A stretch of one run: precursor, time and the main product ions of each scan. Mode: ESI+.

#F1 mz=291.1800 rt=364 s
<MZ>243.2589 242.2551 166.0914 106.0684 88.0784</MZ>
<intensity>4 5 100 14 9</intensity>

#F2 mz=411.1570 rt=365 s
<MZ>317.1112 305.1117 299.1006 287.0992 271.1048 259.1043 193.0553 181.0554 179.0392 167.0390 165.0599 153.0596 141.0588 119.0528 107.0525 79.0569</MZ>
<intensity>6 5 22 13 3 6 22 5 15 6 4 8 9 4 100 4</intensity>

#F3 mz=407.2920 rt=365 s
<MZ>407.2911 389.2809 371.2687 353.2571 343.2723 335.2473 199.1541 185.1380 173.1380 159.1212 147.1214 145.1057 135.1211 133.1052 131.0893 121.1048 119.0892 109.1046 107.0885 105.0730 95.0884 93.0727 91.0570 85.0674 81.0723 79.0567 67.0563 55.0561</MZ>
<intensity>85 28 35 100 29 29 15 15 14 13 25 24 13 25 26 26 22 23 47 32 72 52 19 16 54 22 21 14</intensity>

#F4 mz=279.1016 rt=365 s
<MZ>279.1015 243.3085 219.0635 215.1181 204.0502 201.0527 173.0569 168.9330 156.0158 149.1008 149.0279 124.0909 121.0313 117.0732 108.0477 105.0734 99.0334 92.0522 91.0570 69.0350 67.0564 57.0718 54.9021</MZ>
<intensity>100 2 36 2 9 28 6 2 6 2 39 9 2 3 9 3 2 6 3 2 3 3 2</intensity>

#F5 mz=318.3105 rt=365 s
<MZ>318.3096 256.2716 149.0667 137.1185 125.0034 123.0845 119.0421 113.0634 111.0835 102.0943 97.0678 95.0879 88.0784 71.0878 70.0673 63.9239 57.0718</MZ>
<intensity>100 37 2 2 2 2 3 3 3 8 3 3 20 3 16 2 9</intensity>

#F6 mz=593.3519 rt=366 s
<MZ>593.3510 468.2635 344.1830 343.1756 303.1797 285.1686 180.1075 164.0758 138.0957 136.0800 124.0796 120.0845</MZ>
<intensity>5 7 9 7 45 4 100 5 6 6 20 4</intensity>

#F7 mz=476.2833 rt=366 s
<MZ>361.2844 343.2735 325.2626 307.2517 283.2509 233.1615 215.1863 201.1701 181.1275 175.1535 173.1379 163.1530 161.1375 159.1218 149.1374 147.1215 135.1211 133.1056 121.1049 119.0892 109.1047 107.0888 105.0732 95.0884 93.0729 81.0724 79.0566 67.0563</MZ>
<intensity>16 100 36 15 13 4 7 8 5 7 5 5 7 5 8 10 9 9 17 10 8 13 10 14 12 13 4 5</intensity>

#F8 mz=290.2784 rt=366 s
<MZ>290.2780 242.2552 242.2298 166.0907 122.0852 118.0899 88.0785 85.1036 74.0623 71.0878 60.0465 58.0671 57.0720 56.0515</MZ>
<intensity>100 37 2 2 6 6 35 2 10 5 2 6 8 9</intensity>

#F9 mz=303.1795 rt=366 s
<MZ>303.1794 180.1076 138.0953 124.0796 121.0925 120.0845 96.0839 81.0723 55.0563</MZ>
<intensity>6 100 11 31 6 9 7 4 3</intensity>

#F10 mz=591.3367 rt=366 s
<MZ>591.3360 467.2562 466.2481 343.1757 301.1638 283.1528 225.1453 211.1296 180.1075 164.0758 136.0801</MZ>
<intensity>45 4 8 100 4 4 6 7 12 17 19</intensity>

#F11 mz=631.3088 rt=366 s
<MZ>631.3091 507.2273 506.2230 341.1364 329.1364 281.1371 263.1839 218.0648 214.7792 95.0318 55.9083 50.0291</MZ>
<intensity>100 6 8 35 38 3 3 3 4 3 3 3</intensity>

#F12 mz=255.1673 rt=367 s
<MZ>255.1671 237.1562 195.1442 191.1501 167.1485 151.1531 149.1371 139.0798 137.1008 135.0837 125.1000 123.1211 123.0840 121.1048 113.1533 111.0840 109.1047 98.9563 97.0683 95.0885 93.0726 83.0883 81.0723 57.0718</MZ>
<intensity>17 10 100 5 9 6 9 12 7 5 10 4 5 5 4 6 25 4 4 10 7 5 4 17</intensity>

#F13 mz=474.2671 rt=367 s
<MZ>466.3239 394.3088 359.2690 341.2586 323.2477 253.2025 199.1538 185.1378 173.1379 171.1220 161.1380 159.1223 147.1214 145.1062 135.1210 133.1055 131.0897 121.1046 119.0895 109.1048 107.0890 105.0732 95.0883 93.0728 91.0572 81.0724 79.0567 55.0562</MZ>
<intensity>5 9 100 70 24 5 10 7 8 8 5 8 10 8 7 9 6 5 28 7 15 11 7 9 6 11 6 5</intensity>

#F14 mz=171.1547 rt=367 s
<MZ>171.1545 160.8433 148.9827 100.1154 89.0737 83.0881 72.0467 62.9585 55.0562</MZ>
<intensity>90 3 4 4 85 30 100 3 23</intensity>

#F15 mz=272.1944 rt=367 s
<MZ>255.1668 195.1443 193.1645 177.8073 167.1488 163.0494 151.1530 149.1375 139.0798 137.1004 135.0847 111.0841 111.0475 109.1048 107.0889 95.0883 66.0088 57.0719</MZ>
<intensity>84 100 4 4 8 4 9 16 17 4 5 8 5 27 5 10 3 20</intensity>

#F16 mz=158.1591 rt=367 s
<MZ>158.1589 112.1156 102.0946 86.0991 57.0719</MZ>
<intensity>100 4 47 2 22</intensity>

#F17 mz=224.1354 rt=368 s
<MZ>224.1350 200.9781 165.0599 159.9741 155.9795 141.9633 121.0685 119.0529 113.9672 105.0480 97.9715 95.0520 93.0728 91.0571 79.0567 60.0828 58.0672</MZ>
<intensity>100 4 37 4 5 3 21 6 6 4 2 5 67 17 20 8 14</intensity>

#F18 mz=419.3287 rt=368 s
<MZ>415.7574 311.2849 149.0280 121.0319 85.1038 71.0878 66.8883 57.0719</MZ>
<intensity>6 6 100 7 61 100 4 63</intensity>

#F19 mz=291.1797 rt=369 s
<MZ>243.2583 242.2553 166.0915 122.0850 118.0900 106.0684 88.0784 74.0624 71.0880 58.0671 57.0718 56.0515</MZ>
<intensity>18 25 100 4 6 15 36 12 4 8 8 9</intensity>

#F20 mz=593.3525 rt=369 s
<MZ>593.3518 468.2642 344.1833 343.1754 303.1797 285.1689 180.1075 164.0757 138.0958 136.0801 124.0796 120.0844</MZ>
<intensity>4 8 8 6 56 4 100 5 6 6 21 4</intensity>

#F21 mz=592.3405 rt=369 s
<MZ>592.3394 468.2629 467.2538 344.1797 343.1758 303.1797 285.1698 225.1451 212.1340 211.1291 181.1109 180.1076 164.0758 138.0959 136.0801 124.0796 120.0846</MZ>
<intensity>29 11 6 52 70 48 4 5 3 7 3 100 19 5 21 18 4</intensity>

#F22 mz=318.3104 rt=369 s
<MZ>318.3100 301.1898 296.8289 256.2716 203.1127 180.1741 177.0959 165.0962 161.9803 113.0637 102.0944 99.0471 97.0677 95.0886 95.0523 88.0785 86.0990 86.0561 70.0673 69.0720 67.0565 58.0787 57.0718 55.0562</MZ>
<intensity>100 6 4 49 5 4 3 14 3 5 14 4 8 4 3 22 3 3 15 5 5 3 9 9</intensity>

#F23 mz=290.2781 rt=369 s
<MZ>290.2777 272.2665 242.2551 122.0848 118.0897 88.0784 74.0623 71.0878 60.0464 58.0672 57.0719 56.0515</MZ>
<intensity>100 2 41 5 5 35 10 4 2 6 8 12</intensity>

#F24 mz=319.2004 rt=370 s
<MZ>319.2001 301.1891 291.1671 283.1776 273.1912 273.1600 255.1812 205.1290 203.1128 191.1134 189.0970 177.0965 175.1171 165.0961 149.1008 137.1004 125.1003 121.1050 119.0891 109.1046 107.0889 97.1042 93.0728 91.0569 81.0722 69.0719 67.0563 55.0562</MZ>
<intensity>13 35 3 21 4 4 3 4 29 4 10 10 4 100 15 12 6 5 4 7 6 5 7 3 3 4 3 8</intensity>

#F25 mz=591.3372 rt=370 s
<MZ>591.3354 467.2556 466.2473 343.1755 283.1523 225.1454 211.1295 180.1075 164.0756 136.0800</MZ>
<intensity>50 4 6 100 4 6 8 10 19 17</intensity>

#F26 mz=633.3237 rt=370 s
<MZ>633.3226 508.2371 343.1533 341.1365 331.1508 329.1359 311.7315 226.9394 220.1696 218.0635 164.0516 162.0373 123.0903 62.9379</MZ>
<intensity>100 3 11 34 12 27 2 2 2 3 2 2 2 2</intensity>

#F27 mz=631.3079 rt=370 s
<MZ>631.3083 594.4917 506.2214 341.1748 341.1364 329.1354 218.0642 133.1065 111.0243 103.9591 74.9639 68.9270 56.0550</MZ>
<intensity>100 2 3 3 24 26 2 2 2 2 2 1 1</intensity>

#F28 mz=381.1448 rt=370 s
<MZ>287.1001 275.0995 193.0555 181.0550 169.0544 163.0439 139.0432 107.0524</MZ>
<intensity>49 16 6 36 5 20 18 100</intensity>

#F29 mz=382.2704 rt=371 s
<MZ>319.2000 301.1895 288.1033 287.0999 283.1781 277.1055 276.1035 231.8215 217.2672 203.1138 182.0586 181.0553 171.1218 165.0960 164.0468 163.0438 160.0932 149.1002 140.0468 139.0430 137.1004 108.0559 107.0525 100.8757 95.0881 95.0516 93.0727 55.0563</MZ>
<intensity>97 35 38 12 17 6 12 4 4 20 22 27 5 56 8 15 5 5 7 20 4 40 100 4 6 4 7 5</intensity>

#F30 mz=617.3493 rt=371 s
<MZ>617.3481 558.1828 327.1771 325.1624 315.1768 314.1656 313.1622 202.0901 188.0735 157.9272 148.0780 146.0615 126.1651 113.9851 111.9681</MZ>
<intensity>66 8 15 38 47 7 100 90 7 5 14 11 5 5 5</intensity>

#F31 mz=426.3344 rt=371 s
<MZ>373.2847 355.2737 337.2617 247.1981 245.1610 229.1865 227.1866 213.1702 209.1392 199.1548 185.1385 171.1223 161.1375 159.1220 155.1473 147.1218 145.1055 133.1053 131.0897 121.1050 119.0894 107.0890 105.0732 95.0886 93.0727 81.0724 71.0876 67.0563</MZ>
<intensity>49 100 6 5 6 12 5 12 5 6 5 6 5 11 5 6 9 8 7 6 12 10 12 11 7 10 5 5</intensity>

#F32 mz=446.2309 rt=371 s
<MZ>429.2031 295.1260 149.0645 147.0698 135.0846 133.0690 129.0587 119.0892 111.0475 107.0889 105.0731 93.0729 91.0570 85.0310 83.0517 81.0362 69.0357 61.0305 57.0355 55.0562</MZ>
<intensity>4 3 11 22 15 26 10 100 9 14 5 7 5 9 10 4 35 4 6 3</intensity>

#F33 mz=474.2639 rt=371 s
<MZ>429.2020 359.2688 341.2583 323.2472 295.1259 251.8866 171.1224 161.1370 159.1218 149.0641 147.0699 135.0852 133.1050 133.0690 131.0902 129.0585 121.1054 119.0893 111.0476 107.0889 105.0731 95.0883 93.0728 85.0309 83.0516 81.0725 69.0356 55.0563</MZ>
<intensity>8 26 19 5 6 3 3 3 3 6 17 5 5 24 3 7 3 100 4 10 6 5 6 5 8 4 13 5</intensity>

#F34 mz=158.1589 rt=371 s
<MZ>158.1588 116.1108 112.1155 102.0945 57.0719</MZ>
<intensity>100 1 2 47 20</intensity>

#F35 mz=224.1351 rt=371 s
<MZ>224.1349 200.9790 165.0597 159.9740 155.9794 141.9628 121.0686 119.0527 113.9674 105.0479 95.0521 93.0728 91.0570 79.0567 77.0409 60.0828 58.0671</MZ>
<intensity>100 3 36 4 4 3 22 6 7 3 5 63 20 20 4 9 12</intensity>

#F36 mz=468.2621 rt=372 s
<MZ>468.2635 344.1832 343.1752 285.1685 269.1375 225.1461 211.1295 180.1077 164.0756 162.0961 137.0636 136.0800 121.0921 119.0893 95.9036 93.0732 81.0724 58.0636 56.9675</MZ>
<intensity>86 72 100 22 6 7 9 33 89 8 12 81 5 9 4 5 8 4 4</intensity>

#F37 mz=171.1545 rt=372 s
<MZ>171.1544 100.1151 89.0737 83.0880 72.0466 55.0562</MZ>
<intensity>94 6 89 27 100 19</intensity>

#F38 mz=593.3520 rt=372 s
<MZ>468.2632 344.1830 343.1758 303.1795 180.1075 164.0757 138.0956 136.0801 124.0796 120.0845</MZ>
<intensity>7 6 5 59 100 4 6 3 20 4</intensity>

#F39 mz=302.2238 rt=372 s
<MZ>285.1979 225.1910 207.1805 189.1694 166.0992 165.1689 163.1536 147.1209 137.1007 133.1053 123.1201 119.0894 109.1046 107.0888 105.0731 97.1041 97.0676 95.0885 93.0728 91.0570 83.0880 81.0724 71.0878 71.0513 69.0721 67.0564 57.0718 55.0563</MZ>
<intensity>38 10 39 59 11 100 11 11 8 21 11 18 47 15 8 11 7 83 16 14 24 71 8 9 31 37 9 22</intensity>

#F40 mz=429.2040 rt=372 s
<MZ>165.0962 147.0697 135.0848 133.0689 129.0585 119.0893 111.0475 107.0887 105.0732 93.0728 91.0569 85.0312 83.0516 81.0359 69.0357 57.0355</MZ>
<intensity>8 11 10 21 7 100 5 9 6 4 6 6 6 3 23 4</intensity>

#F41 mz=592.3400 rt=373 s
<MZ>592.3389 468.2619 467.2529 466.2460 344.1792 343.1756 303.1797 284.1577 283.1525 225.1452 211.1289 180.1075 165.0793 164.0756 137.0834 136.0800 124.0796 120.0847</MZ>
<intensity>50 10 8 5 64 100 25 3 6 7 9 56 4 28 4 29 11 3</intensity>

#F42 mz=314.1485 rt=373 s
<MZ>286.1162 268.1049 212.1131 184.1179</MZ>
<intensity>12 100 13 12</intensity>

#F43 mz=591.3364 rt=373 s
<MZ>591.3352 467.2553 466.2481 343.1754 283.1525 225.1450 211.1294 180.1074 164.0756 136.0799</MZ>
<intensity>41 3 6 100 4 6 7 10 18 18</intensity>

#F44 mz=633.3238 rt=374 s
<MZ>633.3230 520.1177 508.2359 428.9318 390.0408 343.1887 343.1522 341.1366 331.1523 329.1363 247.8154 218.0644 184.1257 182.8316 164.0520 95.0208 81.8751 65.9445 63.9790</MZ>
<intensity>100 2 3 2 2 2 13 30 13 33 2 2 2 2 5 2 2 1 1</intensity>

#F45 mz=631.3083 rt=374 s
<MZ>631.3079 383.9432 341.1364 329.1359 162.0363 112.0925</MZ>
<intensity>100 4 21 32 5 3</intensity>

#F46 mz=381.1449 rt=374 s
<MZ>287.1002 275.0995 193.0559 181.0551 169.0545 163.0441 139.0433 107.0525</MZ>
<intensity>47 14 5 37 5 17 18 100</intensity>

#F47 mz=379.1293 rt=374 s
<MZ>285.0845 273.0839 183.0347 165.0233 153.0233 147.0485 107.0525 95.0889 55.0197</MZ>
<intensity>53 25 19 100 15 8 19 3 4</intensity>

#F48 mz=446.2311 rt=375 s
<MZ>429.2031 295.1263 149.0644 147.0697 135.0846 133.0690 129.0587 119.0893 111.0475 107.0888 105.0733 93.0728 91.0570 85.0311 83.0517 81.0360 69.0357 61.0305 57.0355</MZ>
<intensity>7 4 10 29 13 26 11 100 8 12 5 8 7 9 9 4 37 4 6</intensity>

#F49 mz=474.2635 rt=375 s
<MZ>474.2631 429.2031 359.2686 341.2572 323.2479 295.1269 149.0643 147.0697 135.0846 133.0690 129.0585 119.0893 111.0477 107.0888 105.0732 93.0729 85.0309 83.0517 69.0357 57.0355</MZ>
<intensity>3 12 13 9 5 8 7 14 7 25 6 100 5 7 5 7 6 6 18 5</intensity>

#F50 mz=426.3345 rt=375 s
<MZ>373.2846 355.2738 337.2643 319.2523 261.1920 245.1612 239.1870 213.1701 209.1392 199.1541 185.1377 171.1219 161.1367 159.1218 157.1061 147.1214 145.1057 133.1051 131.0898 121.1049 119.0891 109.1045 107.0889 105.0732 95.0883 93.0728 81.0723 67.0564</MZ>
<intensity>61 100 5 4 4 7 4 9 4 6 5 6 5 9 4 6 12 7 5 8 10 5 10 9 12 10 10 5</intensity>

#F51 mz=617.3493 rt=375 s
<MZ>617.3467 327.1761 326.9121 325.1616 315.1770 314.1647 313.1616 255.0214 202.0899 190.0898 184.0789 148.0777 146.0623 67.9900 64.9630 55.0711</MZ>
<intensity>64 12 5 42 44 6 100 4 87 5 6 13 7 3 4 3</intensity>

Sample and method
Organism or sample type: Mus musculus
Mass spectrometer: Q Exactive
Study: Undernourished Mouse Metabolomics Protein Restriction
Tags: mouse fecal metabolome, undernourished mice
